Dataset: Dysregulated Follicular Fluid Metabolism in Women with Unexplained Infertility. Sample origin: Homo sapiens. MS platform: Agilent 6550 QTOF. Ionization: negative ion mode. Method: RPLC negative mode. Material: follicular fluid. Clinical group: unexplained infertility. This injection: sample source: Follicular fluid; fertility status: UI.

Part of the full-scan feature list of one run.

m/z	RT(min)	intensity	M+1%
376.983	3.15	3.1e2	-
281.104	3.16	2.5e3	19
218.988	3.16	6.3e2	-
353.006	3.16	6.0e2	-
411.109	3.16	5.1e2	-
391.000	3.16	4.6e2	-
220.927	3.16	4.4e2	-
296.984	3.16	4.3e2	-
206.992	3.16	3.0e2	-
222.032	3.18	7.4e2	-
208.844	3.18	6.5e2	-
112.905	3.18	5.3e2	-
240.991	3.18	5.1e2	-
286.991	3.18	4.9e2	-
291.002	3.18	4.5e2	-
158.060	3.18	4.4e2	-
527.245	3.18	4.3e2	-
244.984	3.18	3.8e2	-
187.058	3.20	1.9e3	-
318.995	3.20	5.7e2	-
212.895	3.20	5.7e2	-
248.993	3.20	5.6e2	-
167.107	3.20	5.1e2	-
330.995	3.20	3.9e2	-
185.117	3.21	3.2e3	-
152.996	3.21	5.4e2	-
202.827	3.21	5.1e2	-
411.104	3.21	4.7e2	-
390.995	3.21	4.5e2	-
187.001	3.21	4.3e2	-
173.001	3.21	3.4e2	-
269.148	3.25	8.1e2	-
266.801	3.25	7.5e2	-
246.999	3.25	5.0e2	-
224.990	3.25	4.6e2	-
115.920	3.25	4.6e2	-
302.996	3.25	4.3e2	-
307.001	3.25	4.2e2	-
206.821	3.25	3.6e2	-
299.016	3.25	3.4e2	-
303.051	3.28	9.4e2	-
344.978	3.28	3.8e2	-
130.992	3.30	7.3e2	-
217.027	3.30	5.5e2	-
310.991	3.30	3.2e2	-
254.986	3.32	7.1e2	-
134.917	3.32	6.6e2	-
180.990	3.32	5.9e2	-
116.035	3.32	4.9e2	-
378.997	3.32	3.2e2	-
267.054	3.32	3.1e2	-
196.984	3.32	3.0e2	-
256.984	3.33	5.3e2	-
168.989	3.33	5.1e2	-
264.990	3.33	5.0e2	-
340.998	3.33	4.2e2	-
194.929	3.33	4.2e2	-
179.068	3.35	8.5e2	-
228.990	3.35	7.0e2	-
284.997	3.35	6.1e2	-
292.983	3.35	5.5e2	-
268.798	3.37	7.8e2	-
355.000	3.37	5.7e2	-
173.836	3.37	4.8e2	-
272.795	3.37	4.0e2	-
228.859	3.37	3.8e2	-
230.988	3.38	8.7e2	-
154.959	3.38	6.0e2	-
407.904	3.38	4.7e2	-
256.766	3.38	4.1e2	-
190.891	3.38	3.6e2	-
270.906	3.40	4.8e2	-
268.994	3.40	3.6e2	-
213.014	3.40	3.3e2	-
367.000	3.40	2.8e2	-
156.895	3.43	3.0e3	-
179.840	3.43	5.7e2	-
396.122	3.43	5.2e2	-
276.992	3.43	4.1e2	-
207.140	3.43	3.6e2	-
135.081	3.43	3.5e2	-
310.879	3.43	3.5e2	-
242.081	3.43	3.3e2	-
199.002	3.47	5.6e2	-
190.993	3.47	4.0e2	-
348.989	3.47	3.5e2	-
168.949	3.47	3.2e2	-
238.093	3.49	1.3e3	-
312.882	3.49	7.8e2	-
154.948	3.49	7.8e2	-
270.910	3.49	6.9e2	-
177.840	3.49	5.1e2	-
258.999	3.49	3.9e2	-
234.859	3.49	2.9e2	-
198.953	3.50	4.4e2	-
368.994	3.50	3.8e2	-
270.983	3.50	3.6e2	-
212.895	3.50	2.8e2	-
198.807	3.52	2.3e3	-
121.029	3.52	3.7e2	-
390.998	3.52	3.6e2	-
260.782	3.54	5.5e2	-
262.994	3.54	4.3e2	-
200.921	3.54	3.7e2	-
173.841	3.55	7.2e2	-
318.992	3.55	4.0e2	-
304.983	3.57	5.5e2	-
361.010	3.57	3.5e2	-
348.890	3.57	3.3e2	-
408.898	3.59	4.0e2	-
341.005	3.59	3.4e2	-
194.882	3.59	2.9e2	-
196.810	3.60	1.9e3	-
227.129	3.60	4.1e2	-
196.877	3.60	3.9e2	-
144.045	3.60	3.6e2	-
406.901	3.64	1.6e3	-
220.845	3.64	8.5e2	-
248.990	3.64	4.6e2	-
336.994	3.64	4.2e2	-
146.987	3.64	3.9e2	-
222.999	3.64	3.8e2	-
223.839	3.66	1.3e3	-
214.926	3.66	3.4e2	-
222.843	3.67	5.9e2	-
187.096	3.67	4.0e2	-
200.804	3.69	1.1e3	-
192.883	3.69	6.3e2	-
202.802	3.69	3.9e2	-
202.827	3.69	3.6e2	-
117.928	3.69	3.4e2	-
190.889	3.69	3.0e2	-
208.901	3.71	6.2e2	-
258.819	3.71	5.9e2	-
261.813	3.71	4.7e2	-
252.943	3.71	3.9e2	-
217.849	3.72	6.6e2	-
353.005	3.72	6.3e2	-
266.804	3.72	5.8e2	-
225.111	3.72	4.2e2	-
209.092	3.72	4.1e2	-
163.000	3.72	3.7e2	-
200.921	3.74	3.8e2	-
329.159	3.74	3.8e2	-
310.881	3.74	3.8e2	-
232.924	3.76	1.1e3	-
178.993	3.76	5.2e2	-
190.992	3.76	4.7e2	-
270.986	3.76	3.9e2	-
188.988	3.78	3.4e2	-
213.021	3.78	3.0e2	-
314.982	3.79	3.8e2	-
141.868	3.79	3.6e2	-
288.989	3.79	2.5e2	-
264.991	3.83	7.0e2	-
194.928	3.83	4.3e2	-
259.815	3.85	2.2e3	-
485.164	3.85	1.2e3	-
172.957	3.85	7.3e2	-
169.010	3.85	6.3e2	-
364.994	3.85	3.8e2	-
186.873	3.86	4.6e2	-
199.005	3.86	4.2e2	-
126.903	3.86	3.8e2	-
330.919	3.88	2.1e3	-
218.989	3.88	6.3e2	-
245.001	3.88	3.9e2	-
408.990	3.88	3.6e2	-
153.019	3.88	3.5e2	-
143.886	3.90	1.1e3	-
353.047	3.90	1.0e3	-
146.986	3.90	5.4e2	-
332.996	3.90	5.4e2	-
356.995	3.90	5.3e2	-
243.123	3.90	4.6e2	-
182.986	3.90	3.7e2	-
242.076	3.90	3.0e2	-
212.894	3.90	2.9e2	-
270.904	3.91	6.0e2	-
208.984	3.91	5.1e2	-
195.138	3.91	5.0e2	-
366.999	3.91	4.6e2	-
160.913	3.91	4.0e2	-
204.825	3.91	3.9e2	-
260.784	3.91	3.9e2	-
252.942	3.91	3.8e2	-
507.149	3.91	3.8e2	-
116.034	3.91	3.4e2	-
342.982	3.93	6.1e2	-
192.886	3.93	4.9e2	-
316.985	3.93	4.4e2	-
377.084	3.93	4.3e2	-
374.985	3.93	4.2e2	-
112.984	3.93	3.9e2	-
178.834	3.93	3.2e2	-
159.845	3.95	1.2e3	-
179.069	3.95	9.6e2	-
129.892	3.95	7.5e2	-
334.994	3.95	6.0e2	-
223.000	3.95	5.2e2	-
